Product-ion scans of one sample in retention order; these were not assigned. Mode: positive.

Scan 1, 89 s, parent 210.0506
73.073 23
80.948 53
91.892 33
119.901 29
129.019 66
138.028 29
151.039 58
167.154 24
192.103 49
210.051 999

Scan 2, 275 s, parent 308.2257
80.078 42
80.948 122
86.097 56
90.977 102
91.891 45
126.128 70
131.850 42
146.945 45
168.069 100
308.225 999

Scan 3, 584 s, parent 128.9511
77.999 72
86.007 70
87.004 999
88.953 27
96.009 137
98.014 58
110.020 60
111.968 30
112.967 59
113.964 443

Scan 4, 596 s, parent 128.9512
77.999 68
86.007 65
87.004 999
87.055 28
88.953 56
96.009 182
97.008 36
110.020 44
111.969 29
113.964 421

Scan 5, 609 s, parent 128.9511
77.999 52
86.007 71
87.004 999
88.953 88
96.009 169
97.008 73
100.024 62
105.004 58
110.020 54
113.964 419

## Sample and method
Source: Rattus norvegicus
Acquired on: Q Exactive
Run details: time: baseline; sex: female
Project: Nicotine Feeding Response Metabolomics
Accession: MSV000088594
